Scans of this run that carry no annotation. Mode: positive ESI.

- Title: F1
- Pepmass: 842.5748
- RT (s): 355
[842.5796, 100]
[784.5682, 26]
[184.0739, 6]
[783.5663, 5]
[59.0631, 4]
[783.4202, 3]
[659.4178, 2]
[839.8689, 2]
[186.0757, 1]
[559.3207, 1]
[542.4771, 1]

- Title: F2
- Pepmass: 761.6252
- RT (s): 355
[703.5733, 100]
[184.0737, 25]
[761.6279, 13]

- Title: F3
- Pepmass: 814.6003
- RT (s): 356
[756.5506, 100]
[814.6066, 18]
[184.0737, 14]

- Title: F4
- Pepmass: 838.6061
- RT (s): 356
[780.5513, 100]
[838.6046, 12]
[184.0733, 12]

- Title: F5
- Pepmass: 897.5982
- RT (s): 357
[703.5711, 100]
[897.5945, 18]
[184.0731, 17]

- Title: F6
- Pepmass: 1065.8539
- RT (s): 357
[703.5713, 100]
[725.5531, 66]
[1065.8417, 30]
[184.0728, 15]
[704.5762, 14]
[666.4853, 9]
[542.4863, 5]
[685.5646, 4]

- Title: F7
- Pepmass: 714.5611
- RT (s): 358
[703.5729, 100]
[666.4819, 40]
[184.0731, 39]
[542.4877, 27]
[573.4869, 24]
[667.4877, 3]

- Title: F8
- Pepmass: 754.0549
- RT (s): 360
[725.5554, 100]
[703.5717, 63]
[184.0737, 55]
[754.0581, 26]
[666.4865, 26]
[621.4832, 17]
[704.5713, 13]
[745.4752, 12]
[726.5494, 10]
[542.4885, 9]
[667.4816, 7]
[726.5742, 5]
[707.5433, 4]
[599.5050, 4]

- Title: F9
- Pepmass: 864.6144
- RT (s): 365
[806.5688, 100]
[864.6214, 16]
[184.0747, 11]

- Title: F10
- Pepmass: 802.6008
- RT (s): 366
[744.5506, 100]
[184.0736, 21]
[619.4714, 18]
[743.4577, 16]
[219.1744, 14]
[220.1781, 5]

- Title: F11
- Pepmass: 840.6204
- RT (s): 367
[782.5679, 100]
[840.6166, 20]
[184.0733, 13]

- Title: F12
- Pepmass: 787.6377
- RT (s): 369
[729.5866, 100]
[184.0740, 29]
[727.5652, 15]
[668.4944, 4]

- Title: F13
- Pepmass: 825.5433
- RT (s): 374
[825.5414, 100]
[806.5644, 22]
[550.3309, 14]
[478.3297, 10]
[807.5676, 9]
[808.5770, 8]
[697.4203, 7]
[785.4485, 7]
[184.0727, 7]
[623.4987, 6]
[809.5875, 3]
[661.4172, 2]
[766.4960, 2]
[367.1972, 2]

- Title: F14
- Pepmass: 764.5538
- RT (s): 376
[764.5469, 100]
[623.5027, 46]
[579.5320, 32]
[184.0736, 15]

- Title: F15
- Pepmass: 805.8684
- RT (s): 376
[184.0737, 100]
[746.4785, 14]
[622.4854, 12]
[782.5684, 9]
[783.5751, 4]

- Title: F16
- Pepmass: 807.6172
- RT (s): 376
[184.0729, 100]
[185.0762, 36]
[804.9693, 11]
[125.0003, 5]

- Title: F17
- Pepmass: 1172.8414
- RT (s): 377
[782.5662, 100]
[758.5652, 16]
[806.5667, 14]
[804.5517, 11]
[1172.8357, 9]
[783.5746, 7]
[184.0733, 7]
[805.5519, 6]
[780.5463, 6]

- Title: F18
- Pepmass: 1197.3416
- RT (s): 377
[806.5643, 100]
[782.5641, 92]
[783.5677, 31]
[807.5685, 24]
[1197.3342, 19]
[184.0726, 14]
[804.5488, 13]
[805.5505, 12]
[829.5488, 11]
[784.5889, 8]
[796.5384, 7]
[832.5681, 6]
[830.5457, 4]
[794.5776, 4]

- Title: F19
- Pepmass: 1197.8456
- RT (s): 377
[806.5713, 100]
[782.5657, 88]
[807.5718, 48]
[783.5681, 40]
[832.5913, 19]
[184.0732, 19]
[808.5834, 17]
[1197.8413, 10]
[832.5586, 10]
[758.5695, 7]
[804.5560, 7]
[804.0323, 5]
[830.5556, 4]
[805.5738, 4]

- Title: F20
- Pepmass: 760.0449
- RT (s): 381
[184.0728, 100]
[185.0762, 28]
[125.0002, 6]
[757.1296, 3]

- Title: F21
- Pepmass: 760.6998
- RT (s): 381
[184.0732, 100]
[185.0763, 58]
[186.0780, 31]
[758.1325, 13]
[125.0003, 6]

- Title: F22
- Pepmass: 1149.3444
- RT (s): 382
[758.5681, 100]
[782.5677, 49]
[759.5705, 14]
[184.0735, 8]
[783.5723, 6]
[780.5521, 3]

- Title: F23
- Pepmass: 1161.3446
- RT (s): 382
[782.5670, 100]
[758.5666, 87]
[806.5657, 21]
[759.5717, 16]
[783.5698, 13]
[184.0731, 10]
[780.5503, 8]
[1161.3416, 8]
[781.5557, 6]
[805.5482, 5]
[804.5424, 4]
[760.5825, 3]

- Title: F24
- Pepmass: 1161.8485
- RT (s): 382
[758.5662, 100]
[782.5653, 72]
[759.5669, 39]
[783.5682, 38]
[808.5818, 17]
[806.5657, 13]
[184.0730, 12]
[807.5710, 9]
[1161.8348, 5]
[781.5494, 4]
[760.5748, 4]
[784.5721, 3]

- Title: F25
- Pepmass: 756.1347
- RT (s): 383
[184.0741, 100]
[732.5630, 7]
[754.5392, 7]
[185.0725, 6]
[736.5435, 4]
[124.9965, 3]

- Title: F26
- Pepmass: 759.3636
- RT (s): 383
[184.0731, 100]
[185.0760, 31]
[757.1365, 15]
[125.0007, 9]
[184.9620, 6]
[86.0981, 4]
[497.3420, 3]

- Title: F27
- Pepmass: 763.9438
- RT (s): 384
[623.5014, 100]
[579.5342, 20]
[184.0740, 17]
[186.0780, 11]
[185.0770, 9]
[187.0803, 4]

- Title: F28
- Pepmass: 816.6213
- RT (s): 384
[758.5671, 100]
[816.6168, 17]
[184.0735, 15]
[808.5831, 4]

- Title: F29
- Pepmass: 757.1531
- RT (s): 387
[184.0736, 100]
[185.0745, 12]
[125.0013, 3]

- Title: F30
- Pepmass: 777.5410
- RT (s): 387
[777.5421, 100]
[758.5662, 20]
[502.3276, 12]
[478.3268, 10]
[184.0727, 8]
[649.4258, 5]
[575.4995, 4]
[605.5523, 4]
[759.5648, 3]
[737.4413, 2]
[770.5598, 2]
[760.5626, 2]
[490.2886, 1]
[637.4352, 1]

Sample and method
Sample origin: Homo sapiens
Time: 3 months
Treatment: aromatase inhibitor therapy
Method: positive mode
Clinical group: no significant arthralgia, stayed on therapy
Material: serum
Title: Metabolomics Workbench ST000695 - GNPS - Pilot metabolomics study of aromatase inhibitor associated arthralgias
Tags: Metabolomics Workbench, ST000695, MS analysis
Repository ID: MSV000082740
